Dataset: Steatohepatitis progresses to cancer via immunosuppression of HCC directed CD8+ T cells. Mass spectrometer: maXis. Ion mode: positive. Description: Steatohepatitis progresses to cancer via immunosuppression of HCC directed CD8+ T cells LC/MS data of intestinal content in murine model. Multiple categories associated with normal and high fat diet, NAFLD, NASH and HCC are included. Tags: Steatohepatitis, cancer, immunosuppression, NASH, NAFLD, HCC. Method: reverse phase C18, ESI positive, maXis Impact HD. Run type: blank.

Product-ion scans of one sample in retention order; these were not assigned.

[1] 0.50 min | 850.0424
824.5891,5.7 | 818.7454,5.2 | 818.4794,8.6 | 810.0060,5.7 | 808.9873,11.9 | 808.1321,4.9 | 807.9967,100.0 | 695.9733,6.7 | 688.6356,9.8 | 675.9813,16.1 | 656.9967,7.3 | 649.5569,5.7 | 633.3367,7.3 | 585.7255,5.4 | 584.9711,5.4 | 583.9509,10.6 | 578.1791,9.3 | 563.9764,6.7 | 545.8284,5.7 | 503.9640,9.1 | 502.3145,10.1 | 452.9370,4.7 | 451.9550,6.0 | 320.9070,6.5 | 317.9252,6.0 | 287.9298,5.7 | 267.9083,7.5 | 259.9937,5.7 | 256.9656,4.9 | 245.9376,4.7

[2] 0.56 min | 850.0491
850.0471,51.0 | 846.8871,5.3 | 832.9347,6.0 | 809.9919,8.5 | 808.9979,12.3 | 808.0004,100.0 | 807.9062,9.9 | 807.7280,4.8 | 758.9984,5.6 | 703.1670,4.6 | 691.1280,4.6 | 690.5997,5.3 | 675.9819,8.2 | 660.6697,6.8 | 653.7656,5.3 | 649.1476,8.7 | 642.8785,7.2 | 638.4909,7.5 | 635.5120,6.5 | 608.8914,6.0 | 578.9457,6.5 | 564.2639,6.8 | 563.9658,8.0 | 551.1356,4.8 | 544.9456,4.6 | 543.7040,5.3 | 368.7935,6.0 | 326.8591,5.8 | 288.0020,4.3 | 259.9441,4.6 | 245.9349,5.1 | 232.9278,7.0 | 227.9219,6.0 | 223.0947,5.8 | 185.9487,4.6 | 175.9832,5.3

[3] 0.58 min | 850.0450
850.0405,71.0 | 819.2042,7.2 | 810.0270,8.2 | 808.9892,39.6 | 807.9980,100.0 | 777.3518,5.3 | 728.0784,10.4 | 683.4482,5.3 | 683.1515,6.6 | 675.9743,29.2 | 671.4507,11.6 | 656.9797,6.3 | 655.9633,8.2 | 655.0531,11.6 | 636.7550,5.7 | 636.4860,6.3 | 618.2401,8.8 | 583.9737,6.0 | 563.9676,5.7 | 563.8594,7.6 | 543.9677,6.0 | 515.2169,7.2 | 486.7420,6.6 | 451.9567,6.0 | 431.9368,17.9 | 372.9786,5.0 | 356.8460,5.7 | 349.9657,5.0 | 337.9587,9.4 | 334.9660,7.6 | 315.9445,6.0 | 299.9370,8.2 | 246.9202,14.8 | 244.9162,5.0 | 227.9214,8.2 | 167.9641,6.6

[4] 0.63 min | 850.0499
850.0446,37.9 | 809.0087,21.0 | 808.0009,100.0 | 807.8950,5.7 | 807.6686,8.6 | 801.1878,5.4 | 782.0103,11.8 | 714.8075,4.5 | 694.0028,9.6 | 676.9821,7.3 | 675.9796,10.8 | 673.1202,9.6 | 655.9761,6.1 | 583.9732,10.2 | 575.7112,10.2 | 563.9628,7.6 | 547.4782,7.0 | 543.1665,8.0 | 532.9064,10.2 | 495.9616,4.8 | 445.8015,13.1 | 386.2295,5.7 | 360.9426,5.7 | 357.2174,6.4 | 352.9705,5.1 | 340.0124,9.2 | 329.1729,5.1 | 299.9271,6.7 | 234.9711,8.3 | 230.9256,6.1 | 227.9590,11.1 | 227.9358,10.8 | 175.9889,5.7

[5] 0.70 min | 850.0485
850.0541,53.9 | 813.2014,5.9 | 809.0207,15.3 | 808.0969,4.7 | 807.9962,100.0 | 788.8203,4.7 | 732.7953,8.1 | 723.9095,10.0 | 693.9798,4.7 | 675.9819,28.7 | 674.3519,8.1 | 673.5973,7.2 | 662.0610,6.9 | 656.0118,5.9 | 636.7085,5.3 | 635.9522,4.7 | 616.9868,8.1 | 612.2306,8.7 | 607.1171,5.9 | 543.9639,13.4 | 473.2971,4.7 | 411.9501,5.6 | 339.9413,6.5 | 212.9196,8.1

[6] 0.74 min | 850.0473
850.0499,97.7 | 809.0012,29.4 | 807.9955,100.0 | 807.7440,6.9 | 750.3185,8.8 | 695.9778,7.3 | 693.9886,6.9 | 675.9771,21.0 | 657.9640,12.6 | 655.9815,19.8 | 654.9546,11.1 | 643.6826,6.1 | 607.9354,6.9 | 583.9622,9.2 | 583.9029,8.8 | 579.8101,8.0 | 568.9677,6.5 | 558.0082,6.9 | 552.0198,8.4 | 543.9507,6.9 | 543.0303,13.7 | 533.9876,9.5 | 523.9448,9.2 | 520.9703,8.4 | 506.7422,9.2 | 472.9484,9.9 | 452.0879,9.5 | 416.9227,10.3 | 416.8324,13.4 | 367.9584,7.3 | 362.9864,8.0 | 339.9442,7.6 | 275.9688,6.5 | 246.9216,11.5 | 185.9451,7.3 | 183.9562,9.2

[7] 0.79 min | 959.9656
959.9650,100.0 | 957.9885,5.9 | 936.2210,1.9 | 826.9791,2.4 | 825.9607,1.9 | 795.7981,1.7 | 762.7582,3.2 | 678.4586,2.3 | 666.8079,2.4 | 657.1005,3.2 | 624.3409,1.5 | 579.5300,2.4 | 561.2302,1.4 | 560.0707,1.4 | 559.3970,1.4 | 555.7324,1.3 | 543.4182,3.9 | 427.8139,2.1 | 344.9951,1.9 | 317.9326,2.1

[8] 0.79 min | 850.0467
850.0518,33.6 | 822.8847,4.7 | 813.9163,5.3 | 810.3137,4.1 | 808.9933,41.8 | 807.9910,100.0 | 740.3691,8.2 | 717.2272,5.8 | 704.2203,5.3 | 675.9747,5.3 | 655.0452,8.5 | 617.3782,5.6 | 605.4682,6.7 | 594.8848,6.1 | 565.9714,6.7 | 554.0089,4.7 | 545.2573,4.7 | 543.9727,7.6 | 490.1174,6.7 | 472.9503,4.1 | 404.3516,5.3 | 391.9567,4.7 | 340.9274,4.4 | 299.9864,5.6 | 291.3475,6.7 | 275.9599,4.1 | 248.9141,13.5 | 229.9235,8.2 | 175.9869,8.2 | 144.0048,6.4

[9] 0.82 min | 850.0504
850.0380,42.8 | 809.9933,5.3 | 809.5865,6.1 | 808.9982,20.2 | 807.9970,100.0 | 693.9932,6.1 | 677.0037,8.2 | 676.1550,5.9 | 675.9796,7.2 | 674.2408,9.3 | 637.9849,4.5 | 603.6407,6.9 | 572.8913,4.8 | 563.9658,9.8 | 549.4443,5.1 | 543.9549,4.8 | 532.1032,7.4 | 530.8929,5.6 | 509.5856,13.0 | 455.9390,5.6 | 451.9535,4.5 | 411.9229,5.1 | 359.9409,5.1 | 319.9396,6.9 | 319.2068,5.6 | 267.0055,4.3 | 245.9420,5.9 | 236.9610,8.2 | 232.9330,5.1 | 212.9121,5.3 | 175.9894,13.8

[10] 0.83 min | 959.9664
959.9592,100.0 | 958.0347,8.3 | 957.9904,9.3 | 957.9376,3.9 | 943.7669,5.6 | 921.9943,2.9 | 890.9094,6.1 | 849.5523,7.4 | 840.8501,4.7 | 832.9106,5.4 | 819.8941,7.1 | 777.3494,2.7 | 714.6594,3.4 | 662.9960,4.7 | 659.5738,7.8 | 647.6371,5.6 | 601.9275,5.6 | 595.0103,5.1 | 593.8057,6.9 | 458.8543,6.9 | 395.8947,6.4 | 272.9380,4.7

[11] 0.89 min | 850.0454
850.0496,29.2 | 809.9805,4.0 | 808.9976,15.7 | 807.9973,100.0 | 807.9138,4.8 | 770.4830,4.5 | 695.9756,4.0 | 655.9865,5.9 | 626.6702,5.5 | 582.7524,5.9 | 543.9757,6.9 | 538.1240,7.8 | 500.0088,4.3 | 460.9793,5.5 | 366.1360,5.9 | 339.9377,6.7 | 317.9337,8.3 | 308.3657,5.2 | 175.9896,4.5 | 173.9852,7.4

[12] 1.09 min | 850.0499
850.0385,29.9 | 809.0186,15.2 | 808.0032,100.0 | 788.4985,5.1 | 743.4097,5.5 | 723.7064,6.4 | 706.6281,5.7 | 695.9868,7.0 | 691.0366,5.3 | 677.9932,6.4 | 675.9995,10.5 | 675.9643,7.7 | 658.1033,7.7 | 655.9868,9.7 | 525.8625,6.2 | 431.9510,4.8 | 391.9355,5.5 | 370.9724,5.9 | 328.9804,4.4 | 246.9415,5.1 | 246.9169,6.4 | 236.9537,9.4

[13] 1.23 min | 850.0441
850.0566,38.0 | 809.0117,25.6 | 808.2514,5.0 | 807.9976,100.0 | 807.8107,6.3 | 807.2455,8.4 | 766.2695,15.6 | 742.7933,6.1 | 717.1725,6.9 | 675.9755,7.1 | 649.4503,5.8 | 645.0571,4.7 | 613.0737,6.9 | 612.3088,4.2 | 583.9667,8.7 | 573.3542,6.6 | 541.1624,8.4 | 488.7391,5.5 | 481.9618,4.5 | 460.7970,7.9 | 391.9295,6.3 | 363.2880,8.2 | 348.9702,4.5 | 342.7952,8.7 | 319.9301,4.5 | 225.0022,4.2 | 165.1866,7.4

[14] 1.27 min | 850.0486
850.0565,32.2 | 832.3677,4.7 | 829.0429,5.0 | 810.9634,4.1 | 810.0329,6.6 | 809.3387,10.5 | 809.0057,23.1 | 808.0009,100.0 | 807.9283,6.6 | 792.2078,4.1 | 747.7039,4.4 | 713.8619,8.3 | 711.1651,5.0 | 696.0081,6.6 | 694.0143,4.7 | 656.0016,7.7 | 654.5967,6.6 | 636.9995,4.7 | 635.9333,4.4 | 586.7300,6.1 | 569.8624,5.8 | 543.9647,6.3 | 537.0848,4.1 | 523.9498,5.2 | 452.9024,5.8 | 382.0323,5.5 | 243.9397,6.3 | 229.9254,4.4 | 132.9874,5.0 | 111.9732,4.1

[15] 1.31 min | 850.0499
850.0453,33.9 | 815.0368,5.4 | 810.0032,8.4 | 809.0043,16.3 | 808.1597,4.7 | 807.9968,100.0 | 807.9265,6.0 | 763.9427,7.1 | 743.2492,7.3 | 718.3753,5.2 | 635.9683,4.1 | 627.9669,10.3 | 620.6106,4.3 | 587.2123,5.6 | 535.8696,6.2 | 471.9616,5.6 | 412.9329,4.5 | 388.9978,5.4 | 319.9285,8.2 | 299.9276,4.3 | 247.9392,4.9 | 166.0255,4.9

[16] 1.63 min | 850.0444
850.0396,54.0 | 831.2788,10.6 | 825.7172,6.8 | 818.1270,4.2 | 808.9990,11.6 | 808.9432,5.1 | 808.0011,100.0 | 803.1567,5.8 | 798.2612,7.4 | 720.4495,4.2 | 716.2625,6.8 | 699.9965,10.3 | 693.9704,5.5 | 684.2239,4.8 | 675.9873,5.8 | 656.9719,4.8 | 633.6669,6.8 | 593.1401,8.4 | 583.9863,5.8 | 569.9908,11.3 | 563.9600,13.2 | 528.6937,9.0 | 521.9519,10.9 | 476.7283,6.8 | 471.9608,4.2 | 451.9776,7.4 | 358.2295,5.1 | 355.1861,6.4 | 353.9533,8.0 | 348.9749,7.4 | 319.9331,10.6 | 309.9505,7.7 | 266.9232,6.8 | 227.9240,8.4 | 216.9533,4.8

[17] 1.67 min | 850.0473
850.0576,23.8 | 815.7720,5.0 | 810.5801,9.6 | 809.9839,9.6 | 808.9956,35.4 | 808.8423,8.5 | 808.0048,100.0 | 807.8966,10.4 | 721.0086,5.0 | 675.9845,44.6 | 667.7368,6.2 | 653.0204,8.8 | 631.7546,8.5 | 622.4067,8.1 | 598.7256,6.5 | 590.6641,4.2 | 561.9621,9.2 | 561.1909,9.6 | 558.6249,6.2 | 519.6646,10.0 | 501.9540,14.2 | 468.3439,8.1 | 455.8038,6.5 | 452.9413,9.2 | 445.1231,10.4 | 411.9362,11.9 | 402.9730,8.5 | 359.9485,7.3 | 329.9742,6.9 | 288.0031,11.2 | 257.9429,9.6 | 248.9202,17.3 | 216.9526,6.9 | 175.9926,7.7 | 170.9426,6.5 | 167.9318,10.0

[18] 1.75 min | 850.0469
850.0526,55.9 | 809.9828,5.6 | 809.0104,15.7 | 807.9973,100.0 | 756.1524,7.7 | 723.4285,8.0 | 696.0013,5.0 | 694.9774,4.7 | 675.9847,26.3 | 612.8983,7.4 | 610.9592,5.3 | 583.9821,7.7 | 564.9434,5.6 | 563.9040,6.2 | 560.6548,8.6 | 553.9574,9.2 | 552.2701,5.0 | 539.4688,8.6 | 533.9465,9.8 | 516.2816,8.6 | 512.7299,7.1 | 504.0132,5.3 | 487.9536,5.0 | 452.9646,6.5 | 451.9560,13.3 | 414.2187,5.0 | 368.9766,8.6 | 359.9422,5.9 | 329.1412,6.2 | 319.9271,10.9 | 231.0871,10.1 | 194.0019,6.2

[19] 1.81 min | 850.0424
850.0516,48.8 | 817.1715,5.0 | 808.9782,9.4 | 808.0004,100.0 | 753.1763,4.7 | 740.2548,5.6 | 728.6323,7.4 | 728.2889,5.3 | 695.9776,6.8 | 680.1808,5.6 | 676.9727,9.4 | 676.0143,21.5 | 668.7683,8.5 | 668.6143,7.1 | 657.0584,6.8 | 655.9723,6.5 | 616.9694,5.0 | 609.9358,5.9 | 568.7772,7.9 | 554.0001,5.9 | 543.9199,7.9 | 514.7960,11.8 | 493.9682,7.1 | 491.1292,5.3 | 475.9202,6.8 | 467.1372,6.2 | 462.4301,10.0 | 451.9650,4.7 | 451.8303,6.5 | 436.9405,5.0 | 412.7955,5.9 | 411.9405,5.6 | 359.9401,9.4 | 339.9428,5.6 | 299.9380,5.9 | 255.9695,5.0

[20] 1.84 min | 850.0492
850.0503,55.5 | 810.0137,6.8 | 808.9969,30.1 | 807.9921,100.0 | 804.2452,6.2 | 792.9874,7.5 | 769.9503,6.2 | 755.4917,5.5 | 742.6922,5.5 | 738.3979,9.9 | 706.7659,7.2 | 675.9783,8.6 | 675.4304,6.8 | 655.9818,13.4 | 650.6701,7.2 | 646.4741,11.6 | 631.0049,7.2 | 616.0198,7.5 | 612.4093,9.6 | 574.0592,4.8 | 569.7839,6.5 | 563.9612,5.1 | 543.9730,8.6 | 523.9347,8.2 | 460.9929,8.6 | 433.9460,5.5 | 432.2191,7.5 | 431.9356,5.5 | 411.9350,7.2 | 370.9650,7.2 | 363.0175,6.2 | 359.9334,8.9 | 299.9330,10.6 | 250.8920,6.5 | 233.9146,8.9 | 227.9285,6.8

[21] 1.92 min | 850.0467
850.0548,13.4 | 812.5997,4.5 | 808.9929,14.7 | 808.0008,100.0 | 802.8945,4.1 | 675.9692,10.2 | 662.8121,6.1 | 642.0002,4.5 | 630.1722,4.5 | 591.2360,5.4 | 586.2925,5.0 | 534.4353,5.4 | 523.9487,4.6 | 510.1920,4.8 | 457.9564,5.6 | 424.3580,6.7 | 359.9399,5.2 | 329.9212,5.6 | 299.9324,5.4 | 289.9442,5.4 | 250.9113,4.5 | 232.9215,7.6 | 182.9679,9.6

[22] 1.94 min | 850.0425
850.0498,22.5 | 809.7743,5.3 | 809.0052,30.8 | 808.9062,4.8 | 807.9957,100.0 | 807.2408,4.8 | 807.1758,8.8 | 784.6278,4.5 | 778.7685,5.3 | 766.1143,5.1 | 755.0447,7.3 | 741.2374,6.1 | 731.1779,5.3 | 675.9856,6.6 | 661.1772,9.1 | 635.9622,6.8 | 600.0911,5.1 | 592.0331,5.3 | 565.9679,5.1 | 563.9644,11.6 | 543.9531,4.5 | 512.1605,7.8 | 486.3285,7.8 | 484.4245,7.8 | 482.0104,10.1 | 451.9598,4.8 | 431.9358,6.3 | 359.9395,5.1 | 358.9408,7.3 | 340.9300,9.3 | 319.9348,12.6 | 317.9362,8.3 | 279.9167,8.1 | 259.9521,5.6 | 220.0080,6.1 | 206.0275,4.5

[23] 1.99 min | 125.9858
110.9753,16.3 | 107.9466,13.4 | 84.9590,100.0

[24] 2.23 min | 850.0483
850.0509,39.2 | 820.9090,4.3 | 813.4575,7.5 | 809.9724,4.3 | 809.0098,7.5 | 808.9043,6.3 | 808.0012,100.0 | 807.8891,5.3 | 807.4730,8.8 | 800.9091,4.8 | 789.9749,6.0 | 766.0627,5.3 | 731.4357,6.5 | 720.2324,5.0 | 694.6160,11.3 | 691.9100,6.5 | 676.9816,4.3 | 675.9847,8.3 | 675.9609,4.8 | 675.8448,7.0 | 675.7416,8.8 | 666.0151,4.8 | 634.2796,8.5 | 593.3933,8.5 | 578.6279,7.0 | 560.8114,6.3 | 543.9858,5.5 | 477.2773,5.8 | 431.9457,6.0 | 339.9440,5.5 | 222.1861,8.0 | 136.9159,4.0

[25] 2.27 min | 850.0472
850.0579,28.0 | 808.9930,12.1 | 808.0027,100.0 | 807.9072,4.4 | 806.1637,4.4 | 797.2041,6.6 | 738.3487,6.6 | 722.7577,4.6 | 695.9912,5.6 | 690.8734,4.4 | 675.9832,5.4 | 603.4579,4.6 | 563.9786,7.2 | 543.9631,9.7 | 505.7370,5.8 | 504.1415,4.2 | 501.0096,5.6 | 488.2113,4.2 | 451.9585,5.4 | 388.9905,6.4 | 272.9669,4.2 | 228.9082,4.2 | 182.9697,5.8

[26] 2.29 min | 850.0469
850.0425,34.8 | 842.0443,4.9 | 829.9106,4.1 | 812.8726,5.4 | 809.9825,6.6 | 808.9946,17.9 | 808.0057,100.0 | 805.8196,4.9 | 788.2584,4.1 | 711.9430,6.9 | 676.9770,4.3 | 676.4902,6.1 | 675.9813,11.0 | 657.0020,5.1 | 655.9847,11.8 | 635.9683,5.4 | 583.9595,7.9 | 567.3362,7.7 | 548.9673,4.9 | 543.9733,6.6 | 474.4592,5.4 | 467.1897,4.9 | 467.0156,5.9 | 445.7984,5.4 | 433.8679,7.2 | 426.7365,7.4 | 357.9499,4.9 | 299.9294,4.6 | 265.0195,4.6 | 249.9230,5.4 | 243.9294,5.4 | 124.9216,4.6

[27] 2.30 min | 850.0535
850.0456,31.9 | 810.0073,7.0 | 809.0057,38.1 | 808.8336,9.2 | 808.0034,100.0 | 806.5210,9.5 | 797.0288,8.1 | 752.6355,8.8 | 693.9885,8.4 | 693.6371,7.0 | 676.9539,8.4 | 675.9710,14.3 | 675.9440,8.8 | 674.6719,8.1 | 670.4368,8.1 | 636.0051,9.5 | 633.8671,9.2 | 592.2600,8.1 | 583.9648,7.3 | 563.9636,6.2 | 543.9500,7.7 | 522.8362,14.3 | 488.2275,9.5 | 451.9565,8.8 | 442.0452,10.3 | 431.9481,7.0 | 411.9431,6.2 | 400.4301,8.8 | 390.8568,6.6 | 389.9708,8.4 | 359.3098,9.9 | 340.9276,8.8 | 328.9592,5.9 | 319.9382,13.5 | 296.1220,8.8 | 236.9665,7.7

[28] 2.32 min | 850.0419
850.0506,54.7 | 808.9830,29.1 | 808.0038,100.0 | 807.9431,40.9 | 807.7482,8.7 | 807.0725,13.0 | 742.7108,10.2 | 737.0146,9.4 | 727.4573,9.1 | 719.8061,10.2 | 676.9791,11.8 | 666.9501,8.7 | 666.1346,13.4 | 662.2731,10.2 | 581.0624,11.8 | 543.9450,15.7 | 527.9072,9.8 | 518.1129,8.7 | 513.4482,9.4 | 480.6976,10.2 | 452.4235,13.8 | 440.9813,10.6 | 431.9548,8.7 | 401.9668,9.4 | 382.7823,13.0 | 349.0291,8.7 | 337.9380,9.1 | 308.9638,8.7 | 276.9859,11.8 | 256.9648,9.4 | 248.9108,9.1 | 247.9385,8.7 | 246.9216,10.6 | 228.9073,9.8 | 212.0103,9.8 | 173.9935,9.4

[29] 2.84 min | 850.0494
850.0532,67.0 | 829.7745,10.3 | 810.5299,5.3 | 809.0060,30.2 | 807.9990,100.0 | 807.8434,9.9 | 790.1284,7.8 | 789.9750,5.7 | 765.0513,13.8 | 757.0190,11.7 | 754.8260,8.9 | 721.7245,7.1 | 706.9053,28.0 | 705.3362,8.2 | 696.0015,6.4 | 694.0035,8.2 | 676.0018,17.7 | 675.9420,5.3 | 675.5107,4.6 | 674.9963,4.3 | 655.9672,6.7 | 607.9178,9.9 | 606.8346,7.4 | 600.9766,6.7 | 588.9146,6.0 | 563.9662,5.0 | 514.3742,10.6 | 470.5453,14.9 | 387.9601,6.7 | 379.0246,4.3 | 341.8938,7.1 | 228.9150,8.5

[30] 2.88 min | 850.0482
850.0455,51.8 | 809.0513,5.9 | 808.9930,17.5 | 808.4445,6.7 | 807.9918,100.0 | 807.9020,13.7 | 729.7420,5.9 | 725.5783,6.2 | 714.4023,8.9 | 696.9792,6.2 | 695.9721,6.5 | 683.4243,9.7 | 675.9787,21.0 | 655.9760,11.3 | 645.4650,7.3 | 619.7607,6.2 | 588.7125,6.2 | 585.9711,5.4 | 563.9640,8.1 | 543.9477,7.3 | 528.3790,9.2 | 525.6533,6.2 | 462.9612,8.9 | 451.9385,6.5 | 431.9465,5.1 | 426.9418,6.7 | 399.4333,7.3 | 319.9372,5.9 | 299.9179,10.0 | 274.9820,5.4 | 266.9150,5.7 | 245.9327,6.2 | 235.9655,6.5 | 227.9231,8.4 | 175.9867,8.1 | 120.0046,7.0

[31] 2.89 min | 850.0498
850.0519,78.1 | 825.6218,10.4 | 808.9852,6.5 | 808.9226,8.1 | 807.9949,100.0 | 788.0195,7.3 | 786.9664,6.2 | 768.6259,6.2 | 751.7842,9.2 | 734.9949,7.7 | 704.1638,10.8 | 703.9516,10.8 | 701.1873,10.0 | 696.0118,12.7 | 679.3622,6.9 | 677.9866,12.7 | 677.1900,6.2 | 675.9750,22.7 | 659.8591,9.2 | 658.6664,8.5 | 655.9887,9.6 | 614.6805,10.4 | 563.9689,6.9 | 556.7004,7.7 | 547.9269,12.3 | 537.8433,12.7 | 523.9398,8.5 | 474.3231,10.0 | 456.0134,7.7 | 368.9762,8.1 | 342.9124,8.1 | 300.9095,8.5 | 295.9321,14.2 | 273.0018,9.2 | 243.9458,8.8 | 164.9660,9.2

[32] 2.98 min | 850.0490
850.0571,25.2 | 836.5685,4.4 | 812.1104,4.7 | 809.0225,11.5 | 807.9988,100.0 | 807.6770,4.4 | 699.0808,4.7 | 694.0216,7.7 | 676.9926,5.4 | 675.9796,12.4 | 675.9342,4.2 | 669.5223,6.8 | 645.0209,6.3 | 636.0768,6.1 | 635.9838,4.9 | 623.8765,7.7 | 583.9607,7.9 | 563.9628,7.9 | 543.9659,4.7 | 526.7769,4.9 | 502.0120,4.9 | 501.4308,6.1 | 481.4319,6.5 | 470.2054,7.5 | 469.1309,11.9 | 451.9309,6.1 | 368.8063,4.9 | 360.9297,4.4 | 246.9249,6.3 | 192.0028,4.7 | 183.9565,5.4

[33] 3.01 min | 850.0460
850.0508,29.4 | 834.8055,7.2 | 808.9932,29.4 | 808.0060,100.0 | 807.9041,10.1 | 805.9156,7.8 | 752.4522,6.9 | 751.5038,9.5 | 721.0047,10.5 | 693.9958,11.4 | 691.7923,6.9 | 677.0170,8.8 | 675.9851,22.9 | 658.6131,6.9 | 658.5513,9.5 | 656.9807,8.8 | 655.9871,6.9 | 643.5279,8.8 | 639.4133,7.5 | 625.6941,5.9 | 614.9340,7.2 | 613.8700,6.9 | 563.9565,5.9 | 449.9619,5.2 | 411.9453,6.5 | 391.9362,7.5 | 364.8509,6.9 | 337.9431,10.8 | 320.9255,6.5 | 258.1087,5.2 | 253.9097,8.2 | 248.9173,13.7 | 245.9461,12.7 | 243.9458,8.5 | 211.9301,7.8 | 175.9841,6.5

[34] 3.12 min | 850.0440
850.0493,21.0 | 813.2741,6.8 | 809.0239,14.1 | 808.0020,100.0 | 807.5110,4.5 | 757.2711,6.6 | 738.5551,4.0 | 696.0052,5.7 | 684.6369,4.0 | 675.9871,10.1 | 675.0422,5.0 | 655.9660,7.1 | 583.9799,4.7 | 574.9471,6.1 | 563.9760,4.0 | 526.3412,7.8 | 513.0936,6.1 | 471.8569,7.3 | 471.8215,4.7 | 467.0020,5.0 | 463.7750,6.8 | 462.9806,8.0 | 456.8577,7.6 | 423.2639,7.3 | 410.0370,7.1 | 377.2653,5.0 | 319.9315,6.4 | 296.9827,6.8 | 245.0000,5.7 | 235.9757,7.6 | 227.9244,7.3 | 165.9440,5.4 | 155.9811,9.0

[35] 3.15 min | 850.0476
850.0467,69.0 | 846.4077,6.7 | 829.3528,5.4 | 823.4553,8.8 | 810.0002,7.5 | 808.9998,38.1 | 808.0052,100.0 | 800.8021,13.4 | 716.9413,10.0 | 693.9789,7.1 | 676.9600,9.6 | 675.9807,22.2 | 673.7242,10.0 | 670.4008,11.3 | 657.9676,8.4 | 655.9809,9.2 | 596.0481,12.1 | 576.1432,13.4 | 563.9700,17.2 | 516.9541,11.7 | 497.5696,9.2 | 471.9668,21.3 | 470.7597,9.2 | 459.4451,13.4 | 453.9476,9.6 | 453.6664,16.3 | 393.9122,7.9 | 339.9319,9.6 | 334.9033,17.6 | 299.0653,7.9 | 248.9157,12.5 | 230.9267,10.5 | 209.9348,8.8 | 175.9938,7.1 | 160.0045,14.2 | 77.0008,10.0

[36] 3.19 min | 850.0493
850.0482,21.7 | 844.8741,6.0 | 809.0035,12.0 | 808.0029,100.0 | 807.9147,5.0 | 799.4917,5.2 | 786.6562,4.7 | 745.4126,6.8 | 715.0709,7.1 | 711.7718,5.2 | 710.8649,5.0 | 703.3048,5.8 | 696.4421,4.4 | 678.1996,6.8 | 675.9735,4.4 | 656.9705,4.7 | 655.9569,7.3 | 644.9478,8.1 | 622.0734,8.9 | 577.2438,5.2 | 573.5820,6.3 | 566.9265,5.2 | 559.6631,10.7 | 528.8033,5.0 | 523.9178,7.6 | 520.2268,7.3 | 515.1317,8.1 | 461.9507,6.5 | 460.9777,7.1 | 428.4123,10.2 | 337.9474,4.7 | 268.8234,6.5 | 261.9469,6.5 | 233.9035,6.5 | 215.9694,5.8 | 175.9820,4.4

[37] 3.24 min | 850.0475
850.0499,52.3 | 846.2892,4.6 | 810.0001,8.2 | 808.9952,10.3 | 808.9283,8.9 | 808.0054,100.0 | 797.3183,6.8 | 750.0580,5.0 | 745.1785,7.5 | 693.9999,6.4 | 683.9842,4.6 | 677.9930,5.0 | 677.9424,8.5 | 675.9730,12.1 | 660.9948,7.5 | 648.1836,8.2 | 635.9705,7.8 | 627.9772,8.2 | 622.7978,10.0 | 621.0100,8.9 | 576.7890,10.0 | 570.0162,6.4 | 563.9700,16.4 | 555.0721,6.0 | 534.9868,8.5 | 524.7187,9.6 | 514.2618,10.0 | 503.8596,11.0 | 460.7462,9.3 | 440.9774,5.0 | 435.2453,12.1 | 433.4500,7.1 | 411.9381,6.8 | 246.9312,7.5 | 212.9171,9.6 | 210.0770,6.4

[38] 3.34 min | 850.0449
850.0422,38.3 | 845.9295,8.9 | 810.0001,6.7 | 808.9990,18.2 | 808.0051,100.0 | 798.7786,11.5 | 790.3830,7.1 | 784.3926,7.4 | 775.3302,6.7 | 769.0688,8.6 | 767.2964,11.2 | 767.1075,7.4 | 728.6476,8.6 | 689.5980,7.1 | 684.9886,8.2 | 675.9757,16.7 | 675.9092,5.9 | 655.9678,9.7 | 640.9199,7.4 | 609.0888,6.7 | 598.7402,6.3 | 583.9700,10.0 | 568.9326,6.3 | 568.7316,9.3 | 562.8404,7.1 | 544.9306,6.7 | 543.9576,7.8 | 508.8723,11.5 | 503.8960,8.9 | 477.8859,6.3 | 451.9611,6.3 | 369.9470,7.1 | 245.9391,7.8 | 199.9770,5.9 | 154.9988,6.7 | 132.9913,6.3

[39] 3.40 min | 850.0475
809.9866,12.5 | 808.9595,11.7 | 808.0048,100.0 | 806.4133,7.0 | 782.6826,13.9 | 695.9882,8.8 | 693.9826,7.0 | 676.1380,10.3 | 675.9957,11.7 | 675.9152,7.7 | 669.4503,12.8 | 660.9472,15.4 | 656.8119,10.3 | 654.0867,8.8 | 645.2592,6.2 | 627.9733,6.6 | 619.5739,7.3 | 573.1716,8.4 | 559.0157,7.0 | 553.2112,8.1 | 541.9560,6.6 | 523.9569,6.2 | 487.8810,7.0 | 460.9779,10.3 | 451.9478,6.2 | 421.9880,7.0 | 419.0209,7.3 | 411.9319,8.1 | 332.8798,9.2 | 309.7005,9.5 | 277.9723,12.5 | 245.9323,6.2 | 234.9589,9.2 | 227.9248,10.6 | 185.9434,9.9 | 174.9939,8.8

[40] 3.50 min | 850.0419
850.0479,40.9 | 809.6010,4.3 | 808.9822,18.8 | 807.9978,100.0 | 807.8762,4.0 | 801.4719,4.3 | 800.9216,4.0 | 774.1924,5.5 | 761.2216,4.3 | 717.5799,6.4 | 675.9833,22.1 | 672.7198,6.0 | 649.7822,8.3 | 602.8553,6.7 | 590.2325,5.2 | 584.9724,5.2 | 582.9526,7.4 | 571.0557,4.3 | 561.9687,4.8 | 497.1631,4.3 | 437.7907,6.0 | 411.9449,4.0 | 370.9774,6.0 | 370.4046,6.0 | 368.9152,8.1 | 339.9399,4.0 | 287.0797,7.1 | 246.9115,5.2 | 219.0717,4.5
